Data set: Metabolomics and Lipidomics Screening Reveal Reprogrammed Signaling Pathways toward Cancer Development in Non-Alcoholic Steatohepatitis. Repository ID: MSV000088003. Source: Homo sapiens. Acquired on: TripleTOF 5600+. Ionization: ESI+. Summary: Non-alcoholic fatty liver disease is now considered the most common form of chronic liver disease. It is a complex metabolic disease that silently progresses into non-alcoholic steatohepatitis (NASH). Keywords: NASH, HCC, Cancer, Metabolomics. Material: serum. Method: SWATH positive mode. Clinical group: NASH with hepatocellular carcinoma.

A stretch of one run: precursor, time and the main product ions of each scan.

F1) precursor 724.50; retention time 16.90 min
idx	mass	Rel. Int.
1	558.2980	398
2	611.1450	311
3	616.1760	401
4	617.1802	205
5	654.1344	235
6	655.1365	1000
7	656.1347	492
8	673.1442	262
9	701.1435	543
10	702.1376	321

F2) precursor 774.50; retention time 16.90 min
idx	mass	Rel. Int.
1	184.0727	226
2	499.2245	178
3	558.2978	1000
4	559.3036	308
5	560.2967	182
6	616.1802	818
7	617.1816	639
8	751.4513	176
9	758.2076	170
10	759.2484	166

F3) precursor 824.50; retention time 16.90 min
idx	mass	Rel. Int.
1	542.3182	225
2	558.2910	1000
3	559.3013	231
4	610.1359	298
5	616.1705	723
6	617.1848	211
7	654.1310	750
8	655.1263	295
9	806.5624	215
10	816.4664	280

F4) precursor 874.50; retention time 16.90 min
idx	mass	Rel. Int.
1	499.2228	82
2	520.3379	69
3	542.3204	528
4	543.3216	135
5	558.2932	1000
6	559.2950	372
7	560.2842	83
8	582.3015	74
9	616.1711	417
10	617.1710	241

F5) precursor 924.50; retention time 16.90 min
idx	mass	Rel. Int.
1	499.2218	98
2	542.3211	264
3	558.2947	1000
4	559.2940	265
5	560.2952	115
6	582.2932	107
7	616.1719	607
8	617.1774	259
9	908.4670	121
10	910.4437	108

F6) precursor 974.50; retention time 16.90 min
idx	mass	Rel. Int.
1	520.3366	224
2	542.3235	364
3	543.3214	133
4	558.2964	1000
5	559.2987	289
6	560.3035	143
7	616.1790	355
8	617.1797	190
9	654.1369	84
10	964.3228	136

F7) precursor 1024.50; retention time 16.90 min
idx	mass	Rel. Int.
1	520.3424	458
2	521.3470	128
3	542.3259	293
4	558.2974	1000
5	559.3011	313
6	560.2990	118
7	582.3022	117
8	616.1739	379
9	617.1777	159
10	1021.6238	92

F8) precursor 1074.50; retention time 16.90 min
idx	mass	Rel. Int.
1	520.3358	171
2	542.3196	258
3	558.2928	1000
4	559.2961	256
5	616.1766	341
6	617.1790	167
7	1061.6494	590
8	1062.6598	343
9	1063.6658	679
10	1064.6799	403

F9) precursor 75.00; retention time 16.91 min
idx	mass	Rel. Int.
1	53.0026	145
2	53.0379	73
3	53.9988	62
4	58.0652	93
5	59.0486	1000
6	60.0456	109
7	60.0813	94
8	61.0322	63
9	69.0432	67
10	72.0792	69

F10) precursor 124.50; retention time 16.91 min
idx	mass	Rel. Int.
1	58.0657	749
2	59.0496	367
3	59.0720	344
4	72.0804	203
5	73.0647	143
6	77.0390	146
7	114.0915	135
8	118.0864	1000
9	121.0300	193
10	122.0960	194

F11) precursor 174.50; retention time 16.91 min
idx	mass	Rel. Int.
1	77.0387	199
2	102.0936	203
3	107.0842	219
4	135.0452	459
5	149.0254	577
6	150.0260	209
7	158.0929	211
8	158.1550	1000
9	163.0406	235
10	163.1226	195

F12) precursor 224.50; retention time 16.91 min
idx	mass	Rel. Int.
1	91.0545	276
2	93.0691	322
3	133.0995	302
4	149.0217	1000
5	159.0645	408
6	165.0553	297
7	205.1569	803
8	209.1539	281
9	217.1070	290
10	220.1812	384

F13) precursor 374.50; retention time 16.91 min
idx	mass	Rel. Int.
1	59.0499	240
2	149.0253	370
3	173.1525	315
4	333.2079	197
5	351.1794	518
6	365.2911	1000
7	366.2987	226
8	367.1541	810
9	368.1566	232
10	372.3095	692

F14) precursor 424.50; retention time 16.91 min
idx	mass	Rel. Int.
1	369.2780	891
2	370.2834	232
3	387.2885	544
4	403.2430	755
5	404.2474	203
6	405.2509	170
7	406.2870	265
8	409.2948	167
9	414.2937	157
10	422.3294	1000

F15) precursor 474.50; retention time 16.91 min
idx	mass	Rel. Int.
1	157.1236	253
2	184.0749	288
3	337.2765	1000
4	338.2830	243
5	341.0179	380
6	445.1193	467
7	460.2857	521
8	461.2890	575
9	465.3433	776
10	466.3432	261

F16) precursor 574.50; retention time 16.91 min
idx	mass	Rel. Int.
1	104.1057	234
2	499.2217	532
3	500.2263	244
4	520.3412	139
5	558.2927	1000
6	559.2972	632
7	560.2969	514
8	561.2976	112
9	568.3387	305
10	569.3420	122

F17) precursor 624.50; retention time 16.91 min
idx	mass	Rel. Int.
1	557.1633	80
2	558.1663	24
3	558.2963	56
4	610.1816	29
5	614.1811	86
6	615.1854	42
7	616.1752	1000
8	617.1806	595
9	618.1832	181
10	619.1802	28

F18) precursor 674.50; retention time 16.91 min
idx	mass	Rel. Int.
1	610.1432	68
2	614.1824	64
3	616.1761	1000
4	617.1817	711
5	618.1828	108
6	638.1595	72
7	654.1334	238
8	655.1349	77
9	661.2870	106
10	672.1412	57

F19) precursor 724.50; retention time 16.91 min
idx	mass	Rel. Int.
1	558.2977	444
2	611.1456	358
3	616.1780	569
4	617.1750	311
5	654.1290	228
6	655.1353	1000
7	656.1331	394
8	673.1506	167
9	701.1454	521
10	702.1413	270

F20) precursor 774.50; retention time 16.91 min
idx	mass	Rel. Int.
1	184.0728	142
2	542.3205	140
3	558.2934	1000
4	559.2927	318
5	560.3015	135
6	616.1733	791
7	617.1754	248
8	752.4481	177
9	759.2252	142
10	759.4243	152

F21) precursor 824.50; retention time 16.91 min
idx	mass	Rel. Int.
1	542.3196	312
2	558.2942	1000
3	559.2949	310
4	610.1368	179
5	616.1725	577
6	617.1750	217
7	654.1315	521
8	655.1210	177
9	806.5610	246
10	816.4617	235

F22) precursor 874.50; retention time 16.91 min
idx	mass	Rel. Int.
1	542.3172	618
2	543.3218	189
3	558.2954	1000
4	559.2962	363
5	560.3015	192
6	582.2911	113
7	616.1776	511
8	617.1784	217
9	654.1332	114
10	865.2368	81

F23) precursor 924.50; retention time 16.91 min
idx	mass	Rel. Int.
1	542.3253	282
2	543.3299	117
3	558.2982	1000
4	559.3035	330
5	560.2967	134
6	582.2969	147
7	616.1783	594
8	617.1837	271
9	908.4537	122
10	913.9611	107

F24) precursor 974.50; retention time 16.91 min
idx	mass	Rel. Int.
1	520.3427	273
2	542.3227	482
3	543.3268	186
4	558.2976	1000
5	559.2996	318
6	560.2975	137
7	582.2974	117
8	616.1774	391
9	617.1824	158
10	970.4160	98

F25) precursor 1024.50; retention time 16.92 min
idx	mass	Rel. Int.
1	520.3366	390
2	521.3416	140
3	542.3162	338
4	558.2935	1000
5	559.2928	308
6	560.2896	137
7	582.2947	91
8	616.1708	300
9	617.1768	135
10	1021.6130	75

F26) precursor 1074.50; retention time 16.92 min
idx	mass	Rel. Int.
1	520.3342	179
2	542.3130	259
3	558.2903	1000
4	559.2958	341
5	616.1724	349
6	1061.6490	483
7	1062.6403	334
8	1063.6649	534
9	1064.6663	364
10	1065.6564	196

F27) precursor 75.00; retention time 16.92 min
idx	mass	Rel. Int.
1	51.0232	50
2	53.0028	55
3	53.0382	68
4	59.0501	1000
5	60.0524	136
6	61.0359	150
7	69.0453	223
8	70.0680	68
9	72.0459	54
10	72.0811	84

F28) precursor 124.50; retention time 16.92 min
idx	mass	Rel. Int.
1	58.0642	462
2	59.0488	208
3	59.0712	234
4	65.0383	216
5	73.0647	190
6	91.0510	146
7	118.0866	1000
8	120.0843	84
9	121.0317	165
10	122.0974	110

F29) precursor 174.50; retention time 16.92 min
idx	mass	Rel. Int.
1	91.0546	247
2	105.0695	292
3	107.0502	220
4	117.0653	252
5	135.0455	414
6	135.1048	206
7	149.0235	571
8	158.1555	1000
9	162.1133	375
10	170.0959	264

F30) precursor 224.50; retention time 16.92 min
idx	mass	Rel. Int.
1	93.0689	323
2	149.0238	1000
3	163.1490	268
4	165.0569	256
5	203.1428	294
6	205.1574	909
7	206.1615	261
8	217.1060	360
9	219.1693	398
10	220.1800	384

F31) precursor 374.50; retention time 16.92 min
idx	mass	Rel. Int.
1	59.0497	251
2	149.0247	355
3	173.1534	252
4	351.1846	729
5	355.2249	297
6	365.2893	1000
7	366.2980	311
8	367.1551	915
9	368.1602	213
10	372.3105	655

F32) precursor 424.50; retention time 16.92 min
idx	mass	Rel. Int.
1	369.2788	594
2	370.2794	183
3	387.2870	422
4	397.3022	183
5	403.2410	832
6	405.2897	205
7	406.2699	194
8	409.2964	287
9	414.2962	216
10	422.3242	1000

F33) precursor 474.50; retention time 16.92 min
idx	mass	Rel. Int.
1	157.1218	346
2	184.0732	322
3	337.2728	1000
4	341.0157	409
5	445.1209	318
6	460.2816	449
7	461.2911	561
8	464.2784	566
9	465.3397	605
10	466.3251	347

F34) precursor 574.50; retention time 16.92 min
idx	mass	Rel. Int.
1	104.1056	205
2	499.2215	583
3	500.2263	233
4	558.2921	1000
5	559.2973	664
6	560.2957	376
7	561.2988	143
8	566.3209	128
9	568.3378	270
10	569.3431	110

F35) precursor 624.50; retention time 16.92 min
idx	mass	Rel. Int.
1	557.1631	80
2	558.1658	43
3	558.2967	50
4	606.2955	30
5	614.1819	91
6	615.1842	37
7	616.1740	1000
8	617.1790	631
9	618.1815	132
10	619.1786	32

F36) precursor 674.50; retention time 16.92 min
idx	mass	Rel. Int.
1	610.1426	87
2	614.1808	78
3	616.1761	1000
4	617.1784	788
5	618.1823	210
6	654.1325	271
7	655.1365	92
8	661.2870	170
9	662.2904	85
10	672.1398	67

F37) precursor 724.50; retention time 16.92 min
idx	mass	Rel. Int.
1	558.2910	522
2	559.2933	216
3	611.1395	397
4	616.1756	526
5	654.1228	346
6	655.1327	1000
7	656.1292	521
8	673.1418	192
9	701.1390	607
10	702.1241	338

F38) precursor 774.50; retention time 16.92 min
idx	mass	Rel. Int.
1	542.3148	204
2	558.2928	1000
3	559.2917	282
4	616.1735	855
5	617.1765	436
6	618.1822	200
7	751.4525	288
8	752.4760	249
9	758.2161	214
10	759.2173	202

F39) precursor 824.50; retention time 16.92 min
idx	mass	Rel. Int.
1	558.2900	1000
2	559.2902	231
3	610.1431	243
4	616.1710	732
5	617.1702	295
6	654.1248	823
7	655.1344	328
8	806.5730	297
9	816.4738	260
10	820.4568	299

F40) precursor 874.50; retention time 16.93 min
idx	mass	Rel. Int.
1	499.2205	92
2	542.3248	603
3	543.3251	183
4	558.2977	1000
5	559.2991	409
6	560.2975	166
7	582.2921	133
8	583.2963	89
9	616.1780	464
10	617.1765	202

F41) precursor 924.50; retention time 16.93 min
idx	mass	Rel. Int.
1	499.2238	101
2	542.3219	285
3	558.2971	1000
4	559.2968	281
5	560.3054	127
6	582.2995	193
7	616.1762	753
8	617.1786	347
9	618.1863	98
10	913.4855	115

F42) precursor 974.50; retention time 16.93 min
idx	mass	Rel. Int.
1	520.3363	263
2	542.3235	360
3	543.3240	117
4	558.2956	1000
5	559.3009	343
6	616.1770	429
7	617.1785	182
8	654.1271	129
9	965.3469	169
10	966.3432	114

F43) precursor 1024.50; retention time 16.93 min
idx	mass	Rel. Int.
1	520.3344	528
2	521.3348	162
3	542.3145	344
4	543.3190	117
5	558.2933	1000
6	559.2927	401
7	560.2946	96
8	582.2906	122
9	616.1722	346
10	617.1708	162

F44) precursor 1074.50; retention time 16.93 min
idx	mass	Rel. Int.
1	520.3395	191
2	542.3207	180
3	558.2927	1000
4	559.3042	236
5	616.1729	369
6	617.1758	142
7	1061.6450	467
8	1062.6461	317
9	1063.6659	660
10	1064.6685	364

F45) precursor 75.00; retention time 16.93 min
idx	mass	Rel. Int.
1	50.0143	54
2	51.0241	76
3	53.0005	180
4	53.0388	69
5	59.0481	1000
6	60.0528	64
7	61.0331	96
8	69.0432	543
9	70.0643	64
10	72.0792	85

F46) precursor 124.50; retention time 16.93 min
idx	mass	Rel. Int.
1	58.0653	682
2	59.0490	428
3	59.0732	249
4	65.0386	239
5	72.0810	177
6	73.0660	166
7	79.0552	157
8	108.0834	153
9	118.0862	1000
10	122.0977	116

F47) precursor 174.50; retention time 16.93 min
idx	mass	Rel. Int.
1	117.0697	258
2	131.0863	359
3	133.0657	257
4	135.0460	461
5	135.1031	309
6	149.0239	1000
7	152.1461	234
8	158.1554	784
9	162.1134	277
10	163.0395	347

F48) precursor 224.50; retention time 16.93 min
idx	mass	Rel. Int.
1	93.0709	236
2	129.0648	254
3	149.0216	1000
4	159.0630	350
5	165.0518	269
6	177.0529	284
7	205.1557	729
8	211.2025	276
9	217.1060	437
10	220.1790	490

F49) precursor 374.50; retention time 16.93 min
idx	mass	Rel. Int.
1	59.0475	258
2	149.0200	460
3	173.1516	269
4	351.1814	689
5	365.2375	226
6	365.2865	1000
7	366.2937	369
8	367.1505	880
9	368.1583	221
10	372.3084	635

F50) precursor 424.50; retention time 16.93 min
idx	mass	Rel. Int.
1	337.2452	141
2	369.2770	586
3	370.2841	177
4	387.2839	503
5	403.2456	555
6	405.2539	155
7	409.2925	284
8	410.3058	173
9	413.2758	218
10	422.3224	1000

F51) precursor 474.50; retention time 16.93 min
idx	mass	Rel. Int.
1	157.1187	309
2	184.0727	332
3	337.2738	1000
4	341.0171	427
5	445.1181	392
6	460.2856	407
7	461.2794	707
8	462.2664	386
9	464.2752	546
10	465.3270	847

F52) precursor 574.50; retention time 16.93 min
idx	mass	Rel. Int.
1	104.1066	226
2	499.2228	574
3	500.2252	179
4	558.2948	1000
5	559.3002	650
6	560.2986	370
7	561.3019	136
8	566.3210	107
9	568.3415	268
10	569.3452	121

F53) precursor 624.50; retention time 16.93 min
idx	mass	Rel. Int.
1	557.1611	81
2	558.1616	38
3	558.3004	57
4	606.2936	30
5	614.1840	92
6	615.1868	41
7	616.1752	1000
8	617.1802	476
9	618.1851	154
10	619.1776	30

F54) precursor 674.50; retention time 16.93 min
idx	mass	Rel. Int.
1	313.1508	71
2	610.1402	77
3	614.1757	73
4	616.1719	1000
5	617.1772	448
6	618.1795	104
7	654.1292	257
8	655.1321	93
9	661.2836	255
10	662.2888	121

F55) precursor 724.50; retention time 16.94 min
idx	mass	Rel. Int.
1	558.2938	481
2	611.1426	260
3	616.1744	609
4	617.1813	227
5	654.1298	199
6	655.1337	1000
7	656.1318	650
8	673.1445	212
9	701.1329	626
10	702.1350	244

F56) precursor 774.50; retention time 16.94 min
idx	mass	Rel. Int.
1	184.0727	181
2	542.3261	183
3	558.2976	1000
4	559.2971	333
5	616.1769	777
6	617.1906	258
7	751.4764	201
8	752.4620	161
9	758.2430	291
10	759.2388	154

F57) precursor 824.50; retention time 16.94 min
idx	mass	Rel. Int.
1	542.3250	318
2	558.2960	1000
3	559.2946	289
4	616.1735	700
5	617.1840	286
6	654.1318	938
7	655.1370	474
8	806.5564	325
9	808.4923	259
10	816.4694	338

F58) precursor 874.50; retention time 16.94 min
idx	mass	Rel. Int.
1	499.2292	123
2	542.3240	502
3	543.3257	208
4	558.2986	1000
5	559.2950	364
6	560.2894	116
7	582.2985	148
8	616.1821	603
9	617.1885	228
10	654.1351	132

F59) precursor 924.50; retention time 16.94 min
idx	mass	Rel. Int.
1	542.3177	278
2	543.3214	112
3	558.2947	1000
4	559.2931	295
5	560.2977	135
6	582.2979	112
7	616.1684	654
8	617.1733	247
9	618.1811	115
10	903.3870	148

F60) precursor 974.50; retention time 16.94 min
idx	mass	Rel. Int.
1	520.3420	142
2	542.3187	400
3	558.2957	1000
4	559.2976	365
5	560.2947	129
6	582.2814	130
7	616.1711	406
8	617.1762	194
9	654.1334	118
10	964.3050	183

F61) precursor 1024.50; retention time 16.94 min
idx	mass	Rel. Int.
1	520.3422	431
2	521.3465	156
3	542.3188	388
4	543.3264	105
5	558.2957	1000
6	559.2944	281
7	560.2992	120
8	582.2983	129
9	616.1785	436
10	617.1862	151

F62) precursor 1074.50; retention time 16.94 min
idx	mass	Rel. Int.
1	520.3346	148
2	542.3193	227
3	558.2944	1000
4	559.2993	314
5	560.2955	148
6	616.1764	311
7	1061.6498	464
8	1062.6523	257
9	1063.6697	526
10	1064.6714	369

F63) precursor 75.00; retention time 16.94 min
idx	mass	Rel. Int.
1	53.0019	148
2	53.0395	62
3	55.0537	63
4	58.0656	87
5	59.0493	1000
6	60.0534	116
7	61.0257	66
8	61.0405	71
9	69.0437	125
10	70.0633	98

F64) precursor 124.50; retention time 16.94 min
idx	mass	Rel. Int.
1	58.0287	108
2	58.0647	530
3	59.0501	304
4	59.0710	162
5	65.0379	168
6	72.0806	202
7	73.0653	201
8	77.0394	112
9	118.0858	1000
10	121.0309	110

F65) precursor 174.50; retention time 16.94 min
idx	mass	Rel. Int.
1	73.0644	205
2	91.0532	189
3	105.0696	175
4	133.0645	169
5	135.0448	304
6	135.1058	226
7	137.0939	214
8	149.0232	524
9	158.1522	1000
10	162.1120	247

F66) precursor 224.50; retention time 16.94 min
idx	mass	Rel. Int.
1	91.0536	283
2	93.0674	353
3	141.0000	270
4	149.0203	1000
5	159.0633	253
6	163.1472	307
7	165.0513	292
8	177.0554	273
9	205.1591	642
10	220.1785	434

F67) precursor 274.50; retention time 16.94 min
idx	mass	Rel. Int.
1	57.0702	48
2	149.0233	1000
3	150.0269	138
4	163.1496	48
5	205.0869	74
6	223.1613	44
7	251.1638	58
8	256.3002	100
9	263.1637	43
10	270.3156	104

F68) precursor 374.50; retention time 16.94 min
idx	mass	Rel. Int.
1	59.0494	248
2	149.0221	483
3	173.1488	226
4	333.2182	192
5	351.1852	770
6	365.2842	1000
7	366.2939	341
8	367.1530	773
9	369.2784	214
10	372.3089	453

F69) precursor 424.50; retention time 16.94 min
idx	mass	Rel. Int.
1	369.2762	400
2	387.2856	339
3	388.2888	210
4	403.2433	603
5	404.2543	180
6	406.2749	219
7	409.2896	275
8	410.2995	199
9	421.2505	244
10	422.3241	1000

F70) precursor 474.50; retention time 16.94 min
idx	mass	Rel. Int.
1	157.1231	356
2	184.0744	482
3	337.2744	946
4	341.0204	440
5	445.1181	696
6	460.2822	507
7	461.2956	579
8	462.2740	349
9	464.2811	574
10	465.3348	1000

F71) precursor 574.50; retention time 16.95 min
idx	mass	Rel. Int.
1	104.1054	235
2	499.2221	513
3	500.2263	214
4	520.3431	95
5	558.2950	1000
6	559.2997	567
7	560.2982	302
8	561.3018	117
9	568.3412	258
10	569.3439	110

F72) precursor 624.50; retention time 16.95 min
idx	mass	Rel. Int.
1	557.1639	80
2	558.1651	32
3	558.2988	48
4	606.2925	26
5	614.1821	92
6	615.1874	40
7	616.1744	1000
8	617.1798	570
9	618.1819	139
10	619.1807	38

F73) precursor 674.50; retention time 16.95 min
idx	mass	Rel. Int.
1	313.1558	84
2	610.1450	81
3	614.1837	81
4	616.1776	1000
5	617.1818	414
6	618.1827	133
7	654.1346	245
8	655.1359	85
9	661.2868	407
10	662.2896	181

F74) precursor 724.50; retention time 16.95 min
idx	mass	Rel. Int.
1	558.2946	279
2	611.1403	326
3	616.1757	459
4	617.1785	278
5	654.1313	261
6	655.1321	1000
7	656.1299	456
8	673.1436	228
9	701.1410	600
10	702.1345	231

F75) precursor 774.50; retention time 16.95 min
idx	mass	Rel. Int.
1	184.0724	186
2	499.2252	195
3	558.2936	863
4	559.2912	266
5	616.1774	1000
6	617.1783	348
7	756.5496	158
8	758.2142	182
9	760.2406	162
10	770.5092	196

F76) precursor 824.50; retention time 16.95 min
idx	mass	Rel. Int.
1	558.2961	1000
2	559.2977	330
3	616.1768	655
4	638.1564	287
5	654.1310	898
6	655.1356	441
7	806.5723	377
8	807.5723	268
9	808.4865	450
10	816.4700	372

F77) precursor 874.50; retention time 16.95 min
idx	mass	Rel. Int.
1	520.3373	96
2	542.3188	671
3	543.3229	198
4	558.2943	1000
5	559.2952	447
6	560.2947	137
7	582.2884	101
8	616.1758	519
9	617.1817	209
10	654.1313	84

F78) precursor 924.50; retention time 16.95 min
idx	mass	Rel. Int.
1	542.3154	227
2	558.2954	1000
3	559.2992	356
4	560.2899	165
5	582.2953	169
6	616.1718	709
7	617.1765	240
8	654.1290	135
9	903.4567	141
10	910.3526	138

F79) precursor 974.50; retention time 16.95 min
idx	mass	Rel. Int.
1	520.3395	185
2	542.3207	361
3	543.3344	111
4	558.2946	1000
5	559.3008	265
6	582.2901	118
7	616.1760	420
8	617.1794	167
9	964.3417	152
10	966.3484	112

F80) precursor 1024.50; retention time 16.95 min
idx	mass	Rel. Int.
1	520.3406	416
2	521.3430	161
3	542.3193	340
4	543.3287	111
5	558.2963	1000
6	559.3009	364
7	560.2947	203
8	582.2927	171
9	616.1762	396
10	617.1807	227

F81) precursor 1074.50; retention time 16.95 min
idx	mass	Rel. Int.
1	520.3413	265
2	542.3234	341
3	558.2959	1000
4	559.2993	344
5	616.1765	436
6	617.1852	179
7	1061.6539	428
8	1062.6565	224
9	1063.6692	528
10	1064.6620	372

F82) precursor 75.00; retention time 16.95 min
idx	mass	Rel. Int.
1	53.0024	125
2	53.0387	80
3	55.0549	44
4	56.0500	64
5	58.8705	71
6	59.0500	1000
7	60.0471	53
8	61.0334	128
9	69.0447	198
10	70.0612	62

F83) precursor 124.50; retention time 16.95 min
idx	mass	Rel. Int.
1	58.0643	635
2	59.0479	325
3	59.0713	221
4	65.0381	161
5	72.0792	162
6	73.0644	151
7	80.0493	100
8	114.0904	109
9	118.0840	1000
10	121.0267	97

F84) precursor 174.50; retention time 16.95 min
idx	mass	Rel. Int.
1	73.0633	382
2	91.0520	395
3	105.0674	616
4	135.0429	687
5	135.0981	411
6	145.0722	486
7	149.0221	1000
8	158.1530	999
9	162.1151	462
10	163.0408	408

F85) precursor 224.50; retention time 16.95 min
idx	mass	Rel. Int.
1	91.0533	239
2	93.0674	291
3	149.0232	876
4	159.0635	375
5	165.0551	292
6	205.1589	1000
7	206.1629	261
8	209.1537	230
9	219.1727	298
10	220.1840	295

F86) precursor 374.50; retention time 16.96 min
idx	mass	Rel. Int.
1	59.0493	235
2	149.0226	487
3	173.1534	353
4	175.1360	214
5	293.2096	232
6	351.1890	551
7	365.2879	1000
8	366.2997	282
9	367.1533	709
10	372.3135	604

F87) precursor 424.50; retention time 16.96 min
idx	mass	Rel. Int.
1	369.2785	408
2	373.2749	155
3	387.2896	269
4	389.2769	159
5	403.2432	325
6	405.2509	147
7	406.2754	210
8	411.2904	128
9	413.2997	129
10	422.3262	1000

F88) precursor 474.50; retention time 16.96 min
idx	mass	Rel. Int.
1	157.1231	429
2	184.0736	383
3	337.2744	1000
4	341.0205	529
5	445.1209	406
6	460.2832	441
7	461.2695	378
8	464.2776	383
9	465.3414	697
10	468.3474	477

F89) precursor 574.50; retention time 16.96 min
idx	mass	Rel. Int.
1	104.1050	205
2	499.2194	513
3	500.2218	221
4	501.2191	112
5	558.2912	1000
6	559.2953	585
7	560.2938	328
8	566.3164	100
9	568.3364	256
10	569.3391	100

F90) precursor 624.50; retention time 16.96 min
idx	mass	Rel. Int.
1	557.1630	73
2	558.1653	35
3	558.2972	44
4	610.1797	22
5	614.1801	84
6	615.1870	34
7	616.1738	1000
8	617.1798	500
9	618.1859	193
10	619.1788	29

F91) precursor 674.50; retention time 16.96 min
idx	mass	Rel. Int.
1	313.1529	88
2	610.1377	84
3	614.1767	65
4	616.1738	1000
5	617.1780	564
6	618.1813	93
7	654.1323	240
8	655.1323	98
9	661.2833	438
10	662.2883	204

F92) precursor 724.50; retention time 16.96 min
idx	mass	Rel. Int.
1	558.2974	415
2	611.1436	282
3	616.1744	491
4	654.1295	397
5	655.1360	1000
6	656.1323	448
7	673.1553	269
8	701.1500	521
9	701.2361	373
10	702.1422	266

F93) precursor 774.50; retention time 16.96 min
idx	mass	Rel. Int.
1	184.0712	242
2	558.2949	1000
3	559.3033	236
4	616.1786	964
5	617.1749	261
6	751.4636	250
7	752.4637	236
8	758.2120	232
9	759.2382	287
10	770.5377	182

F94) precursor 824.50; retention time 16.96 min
idx	mass	Rel. Int.
1	558.2942	1000
2	559.3035	309
3	616.1738	726
4	617.1759	271
5	654.1331	804
6	655.1315	335
7	806.5622	385
8	810.5117	326
9	816.4719	285
10	820.4792	247

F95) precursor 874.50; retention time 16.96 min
idx	mass	Rel. Int.
1	542.3200	486
2	543.3228	142
3	558.2925	1000
4	559.2911	388
5	560.2974	109
6	566.3294	91
7	582.2943	150
8	616.1732	399
9	617.1875	178
10	654.1259	94

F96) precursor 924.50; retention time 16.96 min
idx	mass	Rel. Int.
1	520.3374	122
2	542.3169	250
3	558.2953	1000
4	559.2971	322
5	560.2920	101
6	582.2921	163
7	614.1813	116
8	616.1765	622
9	617.1811	320
10	766.0197	105

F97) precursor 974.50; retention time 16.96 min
idx	mass	Rel. Int.
1	520.3356	141
2	542.3187	425
3	543.3337	137
4	558.2947	1000
5	559.3030	331
6	560.3000	125
7	582.2986	137
8	616.1754	370
9	617.1766	199
10	964.3256	108

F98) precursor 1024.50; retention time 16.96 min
idx	mass	Rel. Int.
1	520.3417	305
2	521.3346	102
3	542.3189	348
4	558.2955	1000
5	559.2988	342
6	560.3001	173
7	582.2985	149
8	616.1746	430
9	617.1860	182
10	699.2444	108

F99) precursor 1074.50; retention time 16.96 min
idx	mass	Rel. Int.
1	520.3403	179
2	542.3141	248
3	558.2939	1000
4	559.2943	281
5	616.1735	383
6	617.1732	142
7	1061.6420	269
8	1062.6694	176
9	1063.6667	431
10	1064.6761	272

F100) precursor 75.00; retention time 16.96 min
idx	mass	Rel. Int.
1	51.0243	36
2	53.0025	204
3	53.0396	42
4	57.0368	29
5	58.0372	78
6	59.0483	1000
7	60.0804	147
8	61.0358	129
9	69.0442	184
10	73.0654	86

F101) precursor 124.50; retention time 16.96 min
idx	mass	Rel. Int.
1	58.0638	683
2	59.0473	407
3	59.0718	267
4	65.0359	260
5	72.0802	160
6	73.0630	243
7	81.0652	132
8	118.0849	1000
9	121.0245	245
10	121.0927	143

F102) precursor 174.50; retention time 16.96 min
idx	mass	Rel. Int.
1	107.0501	285
2	133.0634	306
3	135.0432	613
4	135.1043	332
5	149.0222	533
6	158.1534	1000
7	161.0828	262
8	162.1093	257
9	170.0940	298
10	172.1075	327

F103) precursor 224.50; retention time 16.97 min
idx	mass	Rel. Int.
1	93.0695	191
2	149.0241	671
3	159.0666	319
4	163.1488	187
5	165.0569	238
6	205.1604	1000
7	214.0942	183
8	217.1090	215
9	219.1749	208
10	220.1809	306

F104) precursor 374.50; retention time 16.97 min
idx	mass	Rel. Int.
1	59.0492	251
2	149.0225	516
3	173.1532	245
4	351.1883	728
5	354.2812	268
6	365.2874	1000
7	366.2914	292
8	367.1508	640
9	371.2291	267
10	372.3096	583

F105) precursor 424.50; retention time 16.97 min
idx	mass	Rel. Int.
1	369.2770	366
2	387.2819	406
3	388.2729	146
4	403.2414	529
5	406.2768	275
6	407.2810	195
7	409.3057	254
8	410.2829	160
9	421.2975	208
10	422.3235	1000

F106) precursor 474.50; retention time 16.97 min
idx	mass	Rel. Int.
1	337.2733	677
2	341.0182	497
3	429.0907	442
4	429.3022	374
5	445.1185	463
6	461.3201	598
7	464.2838	434
8	465.3209	1000
9	466.3255	475
10	468.3449	504

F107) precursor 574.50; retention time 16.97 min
idx	mass	Rel. Int.
1	104.1052	216
2	464.2816	102
3	499.2191	500
4	500.2279	195
5	558.2914	1000
6	559.2964	607
7	560.2935	309
8	561.2999	100
9	566.3233	100
10	568.3367	256

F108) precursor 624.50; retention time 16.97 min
idx	mass	Rel. Int.
1	557.1589	73
2	558.1612	31
3	558.2926	49
4	606.2947	22
5	614.1785	77
6	615.1814	35
7	616.1736	1000
8	617.1794	679
9	618.1795	111
10	619.1744	26

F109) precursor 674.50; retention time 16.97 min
idx	mass	Rel. Int.
1	313.1549	100
2	610.1415	84
3	616.1767	1000
4	617.1807	380
5	618.1827	89
6	654.1329	221
7	655.1381	75
8	661.2840	516
9	662.2889	238
10	663.2924	80

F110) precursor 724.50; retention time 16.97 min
idx	mass	Rel. Int.
1	558.2965	402
2	611.1409	300
3	616.1790	518
4	654.1367	245
5	655.1367	1000
6	656.1357	523
7	673.1473	257
8	701.1429	637
9	701.2331	359
10	702.1401	279

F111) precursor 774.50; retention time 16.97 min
idx	mass	Rel. Int.
1	184.0711	190
2	499.2155	190
3	558.2892	908
4	559.2935	240
5	616.1752	1000
6	617.1770	478
7	699.2441	232
8	752.4551	216
9	758.2299	342
10	767.4368	187

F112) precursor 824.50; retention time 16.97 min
idx	mass	Rel. Int.
1	558.2914	1000
2	616.1730	803
3	617.1823	326
4	654.1346	816
5	655.1329	413
6	806.5635	428
7	808.4920	345
8	810.4993	332
9	816.4709	290
10	822.5159	281

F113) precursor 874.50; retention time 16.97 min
idx	mass	Rel. Int.
1	499.2124	123
2	520.3387	126
3	542.3182	561
4	543.3264	147
5	558.2923	1000
6	559.2920	341
7	560.2994	133
8	616.1754	640
9	617.1716	285
10	654.1227	156

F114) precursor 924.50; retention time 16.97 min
idx	mass	Rel. Int.
1	499.2246	115
2	542.3209	242
3	558.2956	1000
4	559.2932	326
5	560.2974	179
6	582.3009	140
7	616.1747	753
8	617.1797	335
9	906.2517	108
10	922.0320	109

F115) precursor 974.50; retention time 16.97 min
idx	mass	Rel. Int.
1	499.2249	109
2	542.3215	376
3	543.3299	149
4	558.2933	1000
5	559.2977	406
6	560.3021	138
7	582.2977	138
8	616.1774	563
9	617.1757	137
10	964.3459	148

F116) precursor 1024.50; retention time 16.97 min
idx	mass	Rel. Int.
1	520.3379	329
2	542.3195	446
3	543.3250	161
4	558.2933	1000
5	559.2917	394
6	560.2930	176
7	582.2996	134
8	616.1708	538
9	617.1775	175
10	1019.4489	125

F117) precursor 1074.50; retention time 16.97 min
idx	mass	Rel. Int.
1	520.3337	203
2	542.3198	174
3	558.2972	1000
4	559.2964	245
5	616.1776	436
6	617.1837	174
7	1061.6477	228
8	1062.6509	225
9	1063.6639	575
10	1064.6641	288

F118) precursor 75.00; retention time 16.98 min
idx	mass	Rel. Int.
1	53.0016	147
2	53.0365	43
3	58.0661	57
4	59.0492	1000
5	60.0515	164
6	60.0817	46
7	61.0312	142
8	69.0441	98
9	70.0629	160
10	72.0800	75
